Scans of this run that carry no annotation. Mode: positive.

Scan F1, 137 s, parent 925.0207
(922.0109,999) (923.0117,458) (789.9801,176) (677.9767,123) (790.9938,88) (678.9847,85)
(321.9351,49) (791.9936,43) (453.9498,41) (565.9542,38) (566.9487,36) (341.9368,35)
(247.9308,33) (451.9591,32) (921.8635,32) (370.1779,31)

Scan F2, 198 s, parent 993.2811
(301.0692,999) (302.0735,317) (831.2307,144) (262.8976,68) (195.0670,66) (259.0553,64)
(833.2643,64) (605.1042,62) (303.0653,59) (699.0798,58) (259.1610,55) (144.9018,53)
(171.0877,53) (268.8038,51) (921.9813,51) (242.0516,49) (751.3956,49) (727.5228,47)
(885.4255,47) (906.9825,46) (463.1121,44) (464.1293,44) (677.0642,44) (832.2117,44)
(571.0037,42) (298.7992,40) (513.1640,40) (571.1369,40)

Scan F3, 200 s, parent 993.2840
(301.0714,999) (302.0743,195) (831.2261,148) (303.0753,95) (463.1096,53) (832.2464,53)
(833.2490,49) (394.1507,39) (342.0698,34) (286.0431,33) (319.0690,33) (483.1025,33)
(284.8228,32) (300.8117,32) (158.0506,30)

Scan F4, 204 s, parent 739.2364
(381.1135,999) (382.1183,181) (319.1142,139) (383.1281,97) (363.1027,93) (437.9562,68)
(319.1452,63) (231.0231,59) (379.1036,56) (317.0735,54) (381.0545,54) (270.3297,53)
(240.9595,52) (380.9155,52) (341.0796,50) (200.8720,48) (111.8458,47) (321.0938,47)
(379.7472,47) (267.7799,46) (371.0897,45) (385.1966,45) (562.0450,45) (212.1342,44)
(305.0934,44) (353.3930,44) (380.4262,44) (198.0778,43)

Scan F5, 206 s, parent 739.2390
(381.1123,999) (319.1170,121) (399.1688,115) (216.8739,112) (524.0915,110) (238.0749,108)
(359.0539,97) (316.7869,95) (515.8903,90) (540.9332,90) (378.1022,88) (237.0578,84)
(297.0846,84) (320.9202,82) (383.1679,81) (270.0352,79) (153.0881,77) (340.0626,75)
(335.1840,73) (490.9865,73) (500.4920,73) (237.0823,71) (380.7406,71) (518.1350,71)
(275.1548,68) (425.1513,68) (413.2605,66) (284.0841,64)

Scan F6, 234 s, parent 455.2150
(455.2166,999) (293.1618,295) (294.1723,203) (326.9850,151) (112.0732,139) (276.1495,139)
(107.9132,134) (256.1003,134) (147.0756,131) (385.7514,129) (268.1610,126) (247.1156,124)
(281.1397,124) (402.6997,124) (278.8583,121) (332.9794,119) (424.1792,119) (285.1956,117)
(221.0885,112) (235.1128,107) (311.8925,107) (127.0385,102) (296.1796,99) (181.0750,97)
(205.8873,97) (368.9380,97) (160.0787,94) (289.9173,94)

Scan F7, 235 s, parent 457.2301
(457.2312,999) (295.1800,496) (455.2144,453) (296.1870,202) (293.1610,151) (183.0857,139)
(235.1158,110) (447.4199,85) (275.1632,82) (284.9333,82) (356.7456,79) (182.0817,77)
(254.9898,77) (449.4471,77) (184.0978,76) (185.0997,76) (191.0596,76) (194.0895,73)
(141.1574,71) (236.1209,71) (242.1379,71) (231.9738,69) (262.9262,68) (266.9173,68)
(376.1175,66) (113.0212,65) (166.0665,65) (172.9958,65)

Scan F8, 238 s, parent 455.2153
(455.2154,999) (293.1612,484) (182.0802,243) (275.1572,180) (183.0907,121) (453.1819,95)
(181.0802,88) (233.1087,62) (434.1568,61) (294.1666,60) (345.0388,59) (216.1795,51)
(412.5078,51) (259.1188,49) (450.9037,49) (226.1120,48) (263.1555,48) (314.9471,48)
(223.1261,47) (199.9926,46) (122.0476,45) (143.0006,45) (213.0567,45) (261.0125,45)
(336.1755,45) (261.1412,44) (310.9087,44) (246.8963,43)

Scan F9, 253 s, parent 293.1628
(293.1639,999) (182.0842,957) (219.0927,486) (181.0756,463) (221.1080,313) (249.1381,286)
(275.1537,224) (183.0898,219) (235.1250,186) (220.0936,184) (144.0842,174) (247.1239,174)
(251.1492,157) (207.0939,116) (234.1104,113) (155.0714,111) (195.0940,90) (209.1087,90)
(248.1252,90) (206.0862,86) (125.9574,84) (218.1052,83) (233.1053,83) (236.1396,82)
(154.0753,78) (219.9273,75) (132.0768,74) (158.1783,71)

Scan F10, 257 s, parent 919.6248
(789.9870,999) (677.9727,883) (657.9586,386) (563.9674,302) (678.9671,292) (791.0010,283)
(453.9504,257) (454.9230,254) (565.9683,248) (433.9465,213) (807.9996,205) (258.9687,203)
(451.9576,178) (628.3387,178) (675.9619,178) (587.7129,162) (770.0081,157) (545.9572,151)
(506.7724,149) (95.0079,146) (155.9798,146) (498.5795,146) (267.9885,138) (438.2062,138)
(586.9025,138) (630.7258,135) (635.9432,132) (657.8230,132)

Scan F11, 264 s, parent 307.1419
(261.1377,999) (246.1141,258) (307.1430,149) (262.1401,101) (247.1188,100) (144.0795,92)
(245.1021,81) (234.1211,77) (289.1277,69) (249.1158,63) (230.0439,60) (263.1496,60)
(265.1336,55) (211.1324,51) (193.0678,50) (229.0880,50) (280.1361,50) (235.1068,48)
(264.1510,48) (196.8109,47) (213.0367,46) (219.0826,46) (287.1519,46) (130.0628,44)
(249.1383,44) (118.0690,42) (214.0721,42) (97.9942,41)

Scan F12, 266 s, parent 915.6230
(187.1051,999) (142.0837,831) (739.7977,752) (804.3394,707) (882.1118,674) (689.2578,640)
(857.5928,606) (161.0422,573) (207.0601,573) (591.6375,573) (234.1618,550) (325.1810,539)
(631.2109,528) (188.1138,505) (739.0346,505) (226.1095,483) (792.5067,483) (293.1732,471)
(599.7889,471) (743.5920,471) (343.2082,460) (829.8208,460) (233.1365,449) (325.1128,449)
(541.1373,449) (714.1420,449) (783.3052,449) (589.7800,438)

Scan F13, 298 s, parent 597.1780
(207.0644,999) (175.0392,542) (208.0687,185) (147.0461,118) (151.0369,88) (119.0487,77)
(177.0563,68) (225.0712,63) (291.0854,63) (351.1057,56) (174.0841,51) (112.0375,49)
(300.1500,47) (153.0464,46) (141.9129,46) (129.0407,45) (375.9791,44) (249.0061,43)
(472.5177,43) (152.0437,42) (143.1057,41) (176.0417,41) (210.0753,41) (261.0838,41)
(185.0986,40) (378.1782,40) (233.0728,39) (369.1154,39)

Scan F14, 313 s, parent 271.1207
(271.1216,999) (256.0993,721) (255.0929,328) (269.1057,272) (257.1017,201) (254.0947,137)
(244.1037,126) (243.1021,124) (229.0839,118) (230.0968,87) (102.0447,76) (155.0606,76)
(228.0822,69) (245.1073,69) (253.0887,63) (258.1077,59) (154.0660,58) (202.0868,58)
(242.1020,53) (216.2471,49) (115.0571,47) (142.0674,45) (137.0752,43) (168.0788,43)
(228.9073,42) (237.8307,40) (102.9939,39) (119.9940,39)

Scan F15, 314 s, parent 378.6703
(337.1577,999) (160.0598,473) (247.1244,373) (338.1602,344) (114.0552,322) (319.1443,275)
(161.0649,236) (144.0831,212) (185.1088,212) (197.1091,210) (224.1227,202) (142.0479,195)
(336.1468,173) (286.9394,158) (224.9168,151) (282.1451,149) (295.1974,146) (208.8970,141)
(178.1118,134) (235.0427,132) (222.0947,129) (268.0938,129) (144.0571,122) (176.9343,122)
(204.8891,122) (363.1955,122) (105.0727,117) (130.0623,117)

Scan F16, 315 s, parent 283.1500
(144.0803,999) (143.0736,168) (117.0699,152) (271.1208,106) (145.0796,92) (234.1221,73)
(273.1315,66) (217.1202,60) (115.0531,59) (260.1368,59) (272.1294,56) (236.1424,52)
(122.0939,51) (205.0457,51) (275.1422,50) (108.0807,49) (267.1126,47) (155.0581,46)
(171.0853,46) (230.8325,46) (202.8571,45) (222.1107,45) (270.1053,45) (99.0056,44)
(116.8427,44) (183.1028,44) (231.0896,44) (129.9965,43)

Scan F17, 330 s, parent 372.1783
(185.1059,999) (258.1346,671) (280.1309,592) (251.1152,435) (144.0822,421) (289.0916,283)
(229.1184,278) (335.1354,261) (165.1032,250) (223.1237,244) (319.1367,225) (265.0932,219)
(186.1077,208) (247.1161,208) (120.0768,199) (131.0539,180) (177.0879,180) (238.9678,177)
(228.1160,174) (349.1293,168) (118.9063,166) (222.1138,154) (236.1231,152) (249.1367,152)
(310.8425,152) (185.0814,149) (263.0717,149) (100.0461,146)

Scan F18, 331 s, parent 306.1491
(290.1400,999) (291.1425,166) (144.0825,160) (268.1303,103) (221.1087,90) (298.1375,80)
(290.9010,71) (255.1239,65) (289.1270,63) (289.9208,63) (184.1000,62) (267.1327,60)
(270.1366,58) (297.1378,57) (170.0935,56) (145.0862,55) (274.1408,55) (279.1481,54)
(289.1655,53) (259.1272,52) (183.0840,51) (237.8799,51) (277.1195,51) (301.1357,51)
(235.1187,49) (303.1546,49) (258.1253,48) (261.1062,48)

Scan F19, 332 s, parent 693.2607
(177.0553,999) (145.0281,199) (676.2356,146) (178.0598,132) (338.1407,104) (215.0701,92)
(238.0854,88) (223.0915,77) (127.0394,77) (677.2449,76) (170.0950,71) (321.0968,66)
(302.1022,63) (678.2226,63) (339.1136,62) (337.1548,60) (144.0791,59) (320.1335,57)
(500.1540,56) (217.0236,55) (235.0916,50) (181.0805,49) (229.0869,49) (151.1832,48)
(205.1143,48) (216.0951,48) (260.0994,48) (444.1594,48)

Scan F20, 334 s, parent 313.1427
(185.1060,999) (144.0798,963) (313.1451,302) (293.1494,204) (145.0864,190) (305.1421,169)
(223.1177,152) (130.0714,150) (291.1082,147) (283.1405,133) (156.0756,124) (186.1125,124)
(221.1064,117) (307.0992,110) (118.0203,102) (279.1418,98) (282.1420,98) (143.0580,95)
(241.7852,95) (259.1320,95) (300.1243,93) (281.1164,91) (292.1419,91) (275.9082,90)
(187.0914,88) (167.1456,86)

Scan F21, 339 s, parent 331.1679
(144.0817,999) (293.1427,348) (170.0998,259) (221.1059,238) (223.1249,219) (168.0801,204)
(271.1502,204) (145.0833,166) (235.1271,166) (313.1454,166) (143.0669,163) (213.1065,156)
(230.1165,154) (175.0371,149) (194.0980,146) (324.1446,142) (131.0699,139) (162.0009,139)
(282.1420,135) (182.0934,132) (169.0320,130) (316.1250,130) (133.0805,125) (179.0747,125)
(185.1021,125) (231.1200,125) (248.0890,125) (295.1448,125)

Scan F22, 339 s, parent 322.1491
(144.0809,999) (170.0957,243) (145.0842,176) (156.0793,145) (263.0847,141) (265.0943,117)
(315.1441,112) (130.0624,102) (280.1353,102) (130.9378,94) (220.1176,93) (283.1391,93)
(184.0953,91) (207.1002,91) (241.0833,90) (279.1611,90) (128.0095,88) (268.1222,88)
(119.0432,86) (235.1204,86) (155.0771,85) (180.0829,85) (183.0919,85) (198.1116,85)
(236.1315,85) (303.0874,85) (211.0313,83) (293.1439,83)

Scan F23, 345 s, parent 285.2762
(144.0807,999) (272.0954,288) (261.1449,262) (234.8140,255) (265.1257,255) (270.1190,244)
(112.9959,226) (145.0407,211) (278.2340,211) (152.0532,204) (116.1038,200) (257.1016,200)
(145.0867,193) (247.1253,193) (168.0670,190) (243.0930,190) (219.1751,186) (238.1225,186)
(206.1046,179) (161.8439,175) (177.1489,175) (269.0975,168) (143.0733,164) (194.0925,164)
(176.0777,160) (216.0746,160) (266.1263,160) (201.9172,153)

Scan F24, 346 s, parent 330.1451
(144.0808,999) (293.1441,178) (237.0994,151) (315.1520,147) (170.0926,128) (221.1059,125)
(117.0713,120) (224.0949,97) (239.1142,86) (272.1368,80) (143.0698,79) (196.0977,79)
(280.1400,79) (156.0823,76) (229.9938,76) (263.1177,76) (118.0665,74) (142.0550,72)
(324.1765,71) (140.8265,70) (130.1213,68) (210.1126,68) (237.9380,68) (291.1181,68)
(223.1169,67) (226.7981,67) (315.6683,67) (316.6734,67)

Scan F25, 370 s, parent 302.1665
(144.0804,999) (266.1506,148) (145.0845,146) (300.1509,140) (265.0964,122) (231.1320,115)
(170.0607,110) (255.1372,110) (280.1538,108) (290.1435,106) (274.1242,104) (166.1326,101)
(185.1085,99) (213.1529,99) (242.1597,99) (129.0949,97) (201.1909,97) (268.1252,97)
(108.1093,95) (221.1082,94) (194.1241,92) (253.0802,92) (264.0943,92) (118.0585,90)
(133.9797,88) (143.0719,88) (254.1611,88) (262.1504,88)

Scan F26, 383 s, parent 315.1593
(144.0802,999) (313.1425,216) (239.1246,161) (132.0813,145) (170.1019,142) (249.1364,142)
(145.0797,132) (262.1417,132) (249.0992,121) (302.1003,115) (237.1012,111) (256.1292,99)
(221.1128,94) (247.1283,94) (115.0361,92) (155.0716,91) (104.0592,84) (160.0777,83)
(184.1043,83) (248.8930,83) (291.1381,83) (169.0765,81) (246.1031,81) (102.0448,80)
(146.0664,80) (183.0987,80) (185.1137,80) (116.0459,78)

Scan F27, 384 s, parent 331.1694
(144.0804,999) (143.0749,184) (182.0863,143) (145.0849,141) (303.1324,136) (316.1569,131)
(223.1238,126) (143.1318,122) (118.0788,105) (155.0870,105) (163.0793,102) (322.6601,100)
(208.0895,99) (263.0783,95) (317.1571,93) (169.0781,90) (289.1623,90) (123.1143,87)
(129.0756,85) (132.0777,85) (140.9141,85) (185.1029,85) (283.1089,85) (138.1255,83)
(197.1114,83) (293.1221,83) (317.9288,83) (180.0776,82)

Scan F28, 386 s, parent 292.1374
(144.0802,999) (145.0838,289) (234.1181,142) (249.1369,127) (271.1196,107) (235.1220,102)
(156.0774,98) (121.0274,91) (259.1191,90) (288.1882,88) (250.9380,76) (155.0553,75)
(190.0870,75) (169.0629,73) (118.0715,72) (150.0985,72) (171.0849,72) (219.0935,72)
(223.0907,72) (269.1267,72) (99.9843,71) (226.1183,71) (276.1396,71)

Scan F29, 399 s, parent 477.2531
(385.2026,999) (385.7065,439) (397.2080,314) (386.2119,173) (135.0685,145) (468.7380,130)
(160.0764,112) (310.1967,107) (383.7139,107) (371.7134,94) (384.6934,94) (386.7153,92)
(398.2085,90) (384.1878,82) (309.1977,78) (353.6739,78) (355.1910,78) (341.6909,77)
(305.6674,75) (365.7074,72) (370.1986,69) (339.6960,67) (435.2284,67) (279.1323,66)
(264.1780,65) (363.6929,65) (364.1854,65) (469.2434,63)

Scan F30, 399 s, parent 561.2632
(561.2670,999) (391.1646,278) (377.1626,276) (378.1741,200) (197.1108,195) (404.1674,193)
(451.4882,159) (392.1872,157) (326.0610,152) (349.1276,150) (405.1821,145) (343.0166,138)
(364.1409,126) (376.1692,126) (389.1603,124) (406.1837,124) (377.8726,121) (532.2620,121)
(503.1990,112) (403.1596,109) (459.1966,109) (185.1176,107) (348.1559,105) (463.2274,105)
(490.2200,105) (247.9300,102) (331.0975,102) (406.0421,102)

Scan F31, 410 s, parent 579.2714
(579.2733,999) (288.1589,651) (247.1214,475) (249.1369,415) (289.1686,319) (287.1579,297)
(303.1463,259) (248.1251,234) (290.1657,210) (250.1394,207) (275.1164,205) (274.1418,201)
(379.1882,194) (317.1701,187) (319.1401,187) (273.1299,183) (261.1369,176) (291.1198,167)
(315.1543,163) (410.1897,158) (221.1071,152) (409.1909,149) (551.2712,147) (198.1115,145)
(329.1301,145) (568.9506,145) (392.1839,138) (393.1834,138)

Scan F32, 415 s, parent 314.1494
(144.0799,999) (221.1030,199) (170.1000,171) (181.0698,162) (140.9164,143) (291.1440,143)
(180.0749,128) (115.0575,123) (143.0751,123) (183.9144,115) (184.1034,115) (122.1160,110)
(147.8249,106) (210.0897,106) (247.1210,106) (168.0813,102) (155.0770,100) (150.8408,98)
(219.1028,98) (304.1069,98) (128.0658,97) (172.0940,97) (211.9864,97) (185.0997,95)
(289.1656,95) (103.0525,93) (263.1248,91) (167.0728,89)

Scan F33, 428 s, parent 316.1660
(144.0797,999) (307.1624,152) (294.1656,107) (306.1442,100) (182.0916,91) (256.1036,82)
(292.1040,82) (266.0955,78) (262.1106,77) (145.0848,74) (156.0883,72) (157.0911,72)
(215.8171,72) (298.1491,72) (130.0646,71) (307.6854,71) (316.1674,71) (171.0485,69)
(158.0956,66) (269.1170,64) (185.1040,63) (285.1654,63) (278.1343,58) (289.1588,58)
(236.9537,56)

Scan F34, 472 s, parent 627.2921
(345.1605,999) (251.1186,574) (346.1636,176) (335.1406,132) (347.1758,124) (144.0772,114)
(252.1231,114) (345.2319,97) (178.0774,92) (449.1736,92) (448.7350,90) (221.1217,89)
(329.1325,89) (445.2340,89) (134.0696,87) (180.0836,84) (223.1200,84) (116.1017,82)
(321.0952,82) (391.2125,82) (445.1752,82) (143.0795,80) (338.1644,80) (328.1272,79)
(625.2927,79) (567.3000,77) (233.1883,75) (282.1287,74)

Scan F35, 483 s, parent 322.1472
(144.0808,999) (145.0843,327) (221.1107,237) (229.1121,178) (237.1017,153) (313.1346,147)
(322.1488,135) (238.1035,133) (209.0998,123) (313.1628,102) (220.1130,100) (198.8152,97)
(202.8599,97) (121.0603,93) (116.0544,90) (121.0099,88) (205.0771,85) (243.1193,85)
(299.1327,85) (244.9895,83) (179.9012,82) (261.1351,82) (269.1406,82) (235.1245,80)
(283.1624,80) (287.1451,80) (300.1215,78) (249.1315,77)

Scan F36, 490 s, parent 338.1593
(144.0808,999) (329.1525,338) (329.6561,277) (259.1360,250) (143.0700,214) (170.0972,193)
(223.1296,171) (237.1008,167) (221.1059,165) (287.1273,153) (335.1373,145) (126.9265,112)
(273.1088,110) (278.1412,108) (217.0967,104) (286.1277,104) (236.1121,102) (281.1551,102)
(258.2967,100) (332.1414,100) (278.9085,98) (136.9309,96) (278.8753,96) (258.1144,94)
(330.1544,92) (271.1126,90) (291.1437,90) (298.1390,87)

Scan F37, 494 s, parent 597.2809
(199.0868,999) (170.0954,330) (171.0914,261) (398.1973,228) (200.0890,195) (383.1696,186)
(156.0802,165) (144.0809,150) (172.0961,142) (235.1328,127) (341.2055,124) (384.1820,109)
(201.1149,108) (400.2047,108) (347.1694,103) (365.1748,100) (247.1253,99) (327.9940,94)
(355.1721,93) (411.1598,91) (399.2108,88) (392.1974,87) (126.0580,81) (155.0722,78)
(201.0923,78) (209.9168,76) (378.1668,76) (597.2834,76)

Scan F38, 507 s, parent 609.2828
(577.2581,999) (609.2836,760) (248.1290,594) (578.2632,537) (303.1477,242) (277.1321,216)
(249.1365,195) (407.1708,183) (379.1854,172) (261.1001,156) (329.1607,156) (319.1377,152)
(326.1403,148) (235.1315,126) (327.1367,120) (408.1807,120) (329.1190,118) (330.1657,112)
(292.1565,105) (234.1210,104) (425.1995,104) (533.2664,102) (221.1054,101) (381.1517,101)
(355.0829,99) (365.1574,99) (425.0247,92) (562.2628,92)

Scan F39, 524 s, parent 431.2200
(272.1201,999) (431.2246,570) (288.1490,193) (144.0790,191) (273.1258,178) (416.1981,171)
(143.0699,163) (259.1205,121) (261.1402,116) (288.1106,98) (271.2370,88) (173.7875,86)
(116.0588,83) (158.1031,83) (285.7204,80) (130.0669,75) (199.1747,75) (271.1182,73)
(341.2383,73) (311.2955,71) (145.0863,70) (301.1464,70) (418.7329,70) (170.0920,68)
(271.2010,68) (288.1850,66) (300.1547,65) (329.9250,65)

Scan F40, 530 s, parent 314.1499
(144.0807,999) (314.1476,234) (209.1051,120) (117.0560,105) (265.0965,103) (143.0740,101)
(289.1106,101) (172.0762,95) (300.1561,94) (282.1085,88) (262.0494,74) (278.1466,74)
(113.0721,67) (139.0420,62) (287.1148,62) (229.1080,61) (263.0944,61) (214.1159,60)
(106.0633,59) (162.0870,58) (168.0965,58) (298.1113,58) (173.0799,56) (211.1237,55)
(250.9255,55) (134.0719,54) (142.0694,54) (291.1460,54)

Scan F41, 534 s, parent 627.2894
(251.1174,999) (627.2966,707) (345.1591,666) (327.1450,426) (252.1228,307) (329.1267,244)
(223.1210,213) (288.1639,173) (577.2569,156) (346.1636,124) (273.1370,120) (290.1357,120)
(181.1286,118) (250.9444,116) (161.0219,114) (286.8383,114) (418.1586,108) (358.1696,106)
(481.3846,106) (301.1521,104) (289.1342,100) (317.1615,100) (344.1498,100) (363.1879,100)
(229.0940,97) (393.1671,97) (176.0327,95) (294.9307,95)

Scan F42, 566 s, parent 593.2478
(265.1336,999) (593.2505,304) (266.1364,287) (144.0798,194) (247.1239,176) (160.0763,164)
(105.8904,146) (367.9259,143) (571.7743,143) (309.1501,141) (366.1680,131) (548.2444,128)
(256.8942,126) (261.8723,126) (221.0976,123) (196.0802,118) (246.8593,118) (369.0147,116)
(443.7903,113) (507.2296,113) (199.0820,111) (162.0491,108) (265.9333,108) (289.0912,108)
(331.1264,108) (432.1693,108) (158.8347,106) (288.1174,106)

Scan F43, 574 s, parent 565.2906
(293.2076,999) (381.1963,644) (565.2955,639) (294.2103,214) (382.1971,214) (144.0773,158)
(170.0980,151) (299.1192,99) (337.1745,99) (408.2023,99) (168.0817,97) (314.2135,97)
(172.1019,95) (249.1380,92) (275.1552,92) (521.2982,92) (159.0807,90) (168.0424,90)
(234.7348,90) (165.8052,88) (247.1315,88) (313.1877,88) (525.2820,86) (163.9575,85)
(322.8273,85) (324.1698,85) (353.1894,85) (253.1375,83)

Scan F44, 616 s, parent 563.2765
(563.2831,999) (378.1948,381) (364.1797,219) (533.2668,175) (394.2082,155) (339.1898,152)
(534.2803,145) (337.1716,123) (391.1650,123) (365.1831,120) (396.1901,112) (288.1646,94)
(421.2352,86) (238.9402,80) (335.1404,78) (379.1906,78) (380.2090,78) (170.0971,75)
(285.1151,75) (368.8579,75) (287.1626,73) (301.1638,73) (351.1793,73) (561.2665,73)
(220.0275,72) (311.1514,72) (412.9451,72) (168.0807,70)

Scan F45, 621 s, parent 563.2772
(563.2786,999) (364.1788,441) (378.1955,315) (351.1842,188) (533.2667,157) (337.1707,130)
(367.1827,124) (170.0933,117) (379.2012,112) (535.2852,112) (365.1799,111) (536.2874,82)
(396.2094,75) (323.1527,72) (376.1867,71) (561.2576,69) (394.2028,67) (348.1409,65)
(374.3676,63) (347.9738,62) (353.2061,62) (362.1647,62) (299.1639,59) (326.1652,58)
(298.1767,57) (534.2743,57) (336.1557,56) (366.1754,56)

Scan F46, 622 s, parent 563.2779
(563.2822,999) (378.1962,412) (364.1831,366) (337.1674,311) (379.1945,224) (533.2696,207)
(367.1797,167) (365.1833,160) (535.2779,108) (338.1750,97) (363.1747,89) (536.2828,86)
(351.1807,80) (326.1760,77) (350.1830,76) (170.0953,74) (376.1786,71) (313.1735,69)
(380.1353,65) (534.2710,65) (352.1707,63) (395.1873,62) (519.2542,59) (339.1842,58)
(383.1682,57) (394.1783,56) (292.2028,55) (451.6784,55)

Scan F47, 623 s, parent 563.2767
(563.2787,999) (364.1796,389) (378.1957,372) (170.0988,153) (350.1708,153) (337.1667,148)
(533.2709,129) (338.1769,118) (535.2943,118) (534.2675,111) (376.2013,103) (365.1859,101)
(381.2082,95) (348.1705,92) (379.1970,89) (377.1917,87) (560.7530,77) (171.1010,76)
(144.0772,75) (365.1696,75) (220.9377,70) (295.8339,68) (221.1123,67) (351.1868,67)
(386.8116,67) (348.0480,63) (357.8670,63) (395.1973,61)

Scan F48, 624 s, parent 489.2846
(489.2878,999) (432.2294,164) (417.1967,150) (473.2490,135) (283.1175,124) (432.1937,95)
(173.9264,91) (224.9197,88) (335.7709,85) (474.2434,81) (262.1266,78) (428.0123,78)
(345.8160,77) (219.9329,74) (144.9327,72) (426.2723,72) (435.2154,72) (233.1941,70)
(235.1189,69) (209.1098,67) (433.2080,66) (175.0358,64) (268.0958,64) (270.1179,64)
(405.1795,64) (404.1845,63) (262.8940,61) (283.2829,61)

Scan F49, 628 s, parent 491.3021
(219.1735,999) (220.1769,255) (203.1426,200) (273.1369,122) (271.1198,96) (272.1207,51)
(128.0634,48) (121.1106,47) (131.1267,46) (209.0724,43) (298.9295,43) (487.9481,43)
(197.1041,41) (119.0843,41) (220.9324,41) (175.1532,39) (219.9211,39) (132.9633,38)
(269.1070,38) (170.1230,37) (244.1024,36) (109.0990,35) (337.8419,35) (196.0688,34)
(204.1471,34) (185.1336,33) (385.2823,33) (233.1029,32)

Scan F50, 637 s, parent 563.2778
(563.2786,999) (170.0973,283) (376.1817,260) (380.2075,235) (366.1943,211) (378.1946,203)
(364.1854,201) (535.2874,190) (394.1922,172) (536.2548,172) (299.1483,170) (536.2898,150)
(365.1738,149) (533.2603,147) (169.0847,144) (335.1538,144) (171.0945,137) (395.2064,134)
(336.1578,131) (287.1587,124) (408.2046,119) (311.1479,113) (351.1811,113) (349.1713,110)
(368.2160,110) (249.1421,108) (377.1668,106) (362.1640,101)

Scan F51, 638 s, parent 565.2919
(565.2932,999) (170.0953,281) (380.2140,237) (366.1909,226) (381.1960,180) (563.2879,177)
(144.0821,162) (379.1912,150) (536.2809,132) (406.1944,120) (168.0769,117) (171.0884,105)
(249.1410,97) (323.1542,97) (339.1936,97) (494.2559,95) (505.2547,92) (365.1752,90)
(507.2610,87) (362.1571,84) (361.1541,79) (378.1989,75) (337.1640,69) (310.1552,66)
(261.1463,65) (158.9565,64) (364.1748,64) (172.1123,62)

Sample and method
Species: Psychotria hoffmannseggiana
Instrument: impact
Preparation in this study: Plant extracts analysed at 10x, 20x or 100x dilution by LC-MS/MS on a Bruker impact QTOF.
Run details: dose: 100x dilution; material: plant extract
Data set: Psychotria Plant Extracts
Keywords: Psychotria, Plant
